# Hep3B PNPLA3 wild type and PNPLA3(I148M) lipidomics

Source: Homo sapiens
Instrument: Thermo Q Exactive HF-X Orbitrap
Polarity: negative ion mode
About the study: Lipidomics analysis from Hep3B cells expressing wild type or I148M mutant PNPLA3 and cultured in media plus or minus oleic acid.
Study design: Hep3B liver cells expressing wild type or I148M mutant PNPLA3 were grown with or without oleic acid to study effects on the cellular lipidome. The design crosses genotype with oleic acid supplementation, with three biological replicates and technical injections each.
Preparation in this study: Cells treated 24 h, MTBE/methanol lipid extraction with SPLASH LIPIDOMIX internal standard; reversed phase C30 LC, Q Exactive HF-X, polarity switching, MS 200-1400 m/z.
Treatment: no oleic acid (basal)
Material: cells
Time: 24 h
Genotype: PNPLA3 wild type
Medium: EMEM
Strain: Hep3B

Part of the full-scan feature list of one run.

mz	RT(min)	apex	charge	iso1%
1506.8658	13.89	4.0e4	1	97
848.5427	13.90	1.6e5	1	41
225.0250	13.90	8.5e4	-	-
1264.2983	13.90	7.7e4	1	89
240.0585	13.90	6.9e4	-	-
1218.7329	13.90	6.4e4	1	75
916.5310	13.90	4.8e4	1	50
840.5759	13.92	3.3e5	1	49
564.5360	13.92	3.1e5	1	35
297.0471	13.92	1.2e5	-	-
1363.2851	13.92	5.5e4	1	44
1237.2805	13.92	4.4e4	1	93
627.5320	13.93	2.4e5	1	42
777.5615	13.93	1.8e5	-	-
866.5895	13.93	1.5e5	1	70
724.5209	13.93	1.2e5	1	47
636.5583	13.93	5.6e4	1	54
764.5810	13.95	2.3e5	1	41
868.6071	13.95	1.3e5	1	59
888.6788	13.95	5.5e4	1	52
446.9058	13.95	5.0e4	-	-
749.5009	13.95	4.8e4	-	-
817.6202	13.95	4.8e4	-	-
1277.8098	13.96	3.5e5	1	74
378.9185	13.96	7.5e4	-	-
300.0965	13.99	9.7e4	-	-
1050.6771	14.01	1.6e5	1	56
228.9055	14.02	2.4e5	-	-
232.9864	14.02	1.1e5	-	-
216.8793	14.02	5.9e4	-	-
224.8799	14.02	4.8e4	-	-
221.8785	14.02	4.4e4	-	-
202.9392	14.02	4.4e4	-	-
1303.7865	14.04	1.7e5	1	75
212.9105	14.04	1.5e5	-	-
870.6225	14.04	1.1e5	-	-
220.8772	14.04	7.5e4	-	-
1371.7730	14.04	6.0e4	1	57
384.9354	14.06	1.8e5	-	-
692.5453	14.06	6.2e4	1	48
